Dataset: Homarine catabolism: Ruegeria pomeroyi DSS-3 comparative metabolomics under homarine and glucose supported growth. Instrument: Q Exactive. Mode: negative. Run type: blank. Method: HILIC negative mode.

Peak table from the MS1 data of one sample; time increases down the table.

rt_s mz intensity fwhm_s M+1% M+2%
666 204.9126 4.5e4 57 - -
667 138.0186 4.7e4 40 - -
667 133.0590 4.5e4 25 - -
668 91.0580 3.4e5 11 - -
668 110.9841 3.5e4 8 - -
669 61.0162 6.5e4 7 - -
670 129.0294 5.0e4 14 - -
670 119.0239 5.6e4 13 - -
670 160.0507 4.8e4 23 - -
670 185.0825 3.9e4 10 - -
671 90.0085 5.1e4 10 - -
672 145.0609 2.0e5 11 - -
672 61.0164 7.6e4 8 - -
672 210.0780 4.5e4 14 - -
672 164.0819 4.0e4 14 - -
672 473.2825 3.7e4 17 - -
672 116.9584 3.7e4 8 - -
672 133.0396 3.5e4 7 - -
673 68.9945 4.7e4 19 - -
674 61.0011 1.7e5 7 - -
674 373.0228 1.3e5 16 - -
674 165.0400 3.4e4 14 - -
675 395.0048 6.9e4 13 - -
675 226.8275 5.9e4 35 - -
675 82.0479 4.7e4 23 - -
675 202.0727 4.2e4 14 - -
675 140.0454 3.9e4 8 - -
675 294.8879 3.8e4 11 - -
675 191.0932 3.7e4 10 - -
675 184.0619 3.5e4 9 - -
676 134.0713 4.4e4 17 - -
676 429.0180 4.0e4 12 - -
677 233.9239 1.5e5 57 - -
677 180.9574 6.7e4 42 - -
677 350.0439 6.6e4 11 - -
677 127.0501 5.1e4 29 - -
677 76.9901 4.3e4 15 - -
677 164.0456 4.3e4 10 - -
677 101.0344 4.3e4 14 - -
677 341.1089 4.2e4 17 - -
677 165.0773 4.2e4 10 - -
677 160.0620 3.8e4 10 - -
678 139.0313 4.4e4 16 - -
679 107.0239 1.5e5 5 - -
679 140.9645 6.2e4 28 - -
679 71.0126 4.2e4 7 - -
680 61.0167 1.2e5 5 - -
680 166.9565 4.8e4 23 - -
682 155.9460 2.1e5 82 - -
682 370.8687 6.8e4 17 - -
682 312.8991 6.2e4 25 - -
682 215.0677 5.0e4 14 - -
682 72.9918 4.0e4 5 - -
682 108.9950 4.0e4 16 - -
682 116.0341 3.9e4 18 - -
683 118.0398 2.4e5 18 - -
683 157.0510 1.9e5 7 - -
683 156.9431 1.7e5 68 - -
683 172.0620 9.7e4 13 - -
683 144.0557 8.5e4 16 - -
683 216.0884 6.4e4 6 - -
683 190.0728 4.8e4 10 - -
684 161.0449 9.3e4 8 - -
684 134.9720 7.0e4 22 - -
684 134.8641 6.2e4 53 - -
684 188.0562 5.2e4 7 - -
684 135.0553 5.0e4 19 - -
684 164.0457 4.2e4 4 - -
686 66.0085 1.2e5 12 - -
686 108.0555 8.0e4 28 - -
686 67.0289 5.6e4 18 - -
686 110.0429 3.7e4 8 - -
687 292.8915 2.5e5 58 - -
688 310.9020 3.5e5 78 - -
688 311.9016 9.5e4 28 - -
688 115.0057 5.8e4 11 - -
689 78.9656 1.1e5 137 - -
689 234.9212 1.0e5 21 - -
689 239.1398 5.7e4 26 - -
689 61.0104 4.8e4 10 - -
689 218.9630 4.2e4 8 - -
690 61.0161 7.4e4 18 - -
690 293.8910 5.8e4 26 - -
690 87.0187 5.0e4 35 - -
690 110.9841 5.0e4 22 - -
690 165.0773 3.6e4 9 - -
691 157.0113 4.6e4 10 - -
692 96.9836 1.3e5 133 - -
692 313.9310 7.8e4 60 - -
692 78.9577 6.5e4 21 - -
693 94.0286 3.9e4 17 - -
693 129.0546 3.8e4 11 - -
694 138.0186 5.0e4 33 - -
694 136.9356 4.8e4 32 - -
694 72.9919 4.0e4 10 - -
694 227.2014 3.7e4 12 - -
695 363.9751 5.8e4 16 - -
695 195.9053 5.5e4 7 - -
695 127.0502 5.4e4 9 - -
695 173.9613 3.7e4 6 - -
696 341.9930 1.1e5 19 - -
696 273.9922 6.4e4 15 - -
696 133.0396 6.1e4 9 - -
696 200.0937 3.4e4 7 - -
697 65.9973 1.6e5 8 - -
697 208.0198 1.2e5 18 - -
697 108.0191 9.3e4 20 - -
697 63.9994 9.3e4 173 - -
697 123.0188 4.2e4 9 - -
698 135.0301 3.5e4 10 - -
699 136.0505 2.4e5 13 - -
699 92.0242 2.4e5 11 - -
699 150.0663 2.0e5 9 - -
699 123.0552 1.7e5 11 - -
699 337.0631 1.7e5 9 - -
699 181.0134 1.5e5 14 - -
699 66.0085 1.3e5 11 - -
699 93.0081 7.8e4 8 - -
699 198.0779 6.8e4 11 - -
699 135.0553 6.5e4 13 - -
699 165.0772 5.7e4 6 - -
699 67.0289 5.3e4 8 - -
699 147.0419 5.3e4 8 - -
699 61.0074 5.0e4 7 - -
699 119.0239 4.9e4 5 - -
699 164.0457 4.5e4 10 - -
699 213.0878 4.4e4 7 - -
699 210.0780 4.2e4 22 - -
699 135.0665 3.8e4 8 - -
699 228.0885 3.8e4 6 - -
700 145.0510 3.2e5 13 - -
700 120.0555 2.5e5 8 - -
700 121.0508 2.1e5 11 - -
700 131.0353 1.9e5 8 - -
700 159.0667 1.4e5 12 - -
700 122.0348 1.4e5 10 - -
700 133.0509 1.3e5 10 - -
700 162.0664 1.0e5 8 - -
700 199.1697 5.9e4 32 - -
700 190.0726 5.7e4 9 - -
700 133.0590 5.2e4 7 - -
700 226.8243 5.1e4 45 - -
700 119.0603 4.8e4 13 - -
701 315.0810 3.3e5 9 13 -
701 171.0668 1.8e5 10 - -
701 359.0452 9.3e4 6 - -
701 78.9176 5.9e4 50 - -
701 337.0510 5.8e4 10 - -
701 68.9945 5.5e4 14 - -
701 184.0012 4.7e4 19 - -
701 170.9960 4.7e4 25 - -
701 183.0669 4.5e4 6 - -
702 397.9882 1.9e5 12 - -
703 315.0692 6.8e4 8 - -
703 104.0341 5.6e4 16 - -
703 132.0291 4.2e4 20 - -
704 186.0252 7.6e4 18 - -
704 108.9950 4.6e4 19 - -
705 522.1845 7.1e4 9 - -
705 188.0924 3.3e4 7 - -
706 214.0480 7.0e4 11 - -
706 499.1989 6.7e4 6 - -
707 164.0820 4.1e4 7 - -
708 67.0289 5.1e4 4 - -
709 72.0078 6.1e4 24 - -
709 397.1131 5.1e4 17 - -
709 473.0822 4.5e4 7 - -
709 61.0259 4.4e4 16 - -
709 133.0590 3.8e4 5 - -
710 214.0811 1.1e5 18 - -
710 80.0105 8.0e4 27 - -
710 136.9356 4.9e4 38 - -
710 293.8909 4.8e4 29 - -
710 375.1187 4.5e4 14 - -
710 75.9933 4.1e4 14 - -
710 100.0028 3.8e4 9 - -
710 397.1000 3.6e4 12 - -
711 399.1544 1.4e5 13 - -
711 707.3052 8.0e4 7 - -
711 115.0056 5.3e4 41 - -
711 473.2820 4.5e4 16 - -
711 114.9005 3.6e4 10 - -
712 391.1229 9.4e4 14 - -
712 312.8992 6.4e4 36 - -
712 341.1089 5.5e4 19 - -
712 351.1424 4.2e4 7 - -
712 227.2014 3.8e4 9 - -
713 375.1308 2.9e5 13 - -
713 389.1259 2.7e5 13 - -
713 283.6373 4.8e4 128 - -
713 413.1160 4.5e4 9 - -
713 87.0187 4.4e4 12 - -
714 415.1415 4.6e4 9 - -
714 374.1276 3.7e4 12 - -
715 198.0779 8.9e4 29 - -
715 78.9577 4.7e4 16 - -
715 127.0502 4.1e4 11 - -
716 61.1154 1.8e5 19 - -
716 370.8686 5.5e4 31 - -
717 310.9019 2.9e5 40 - -
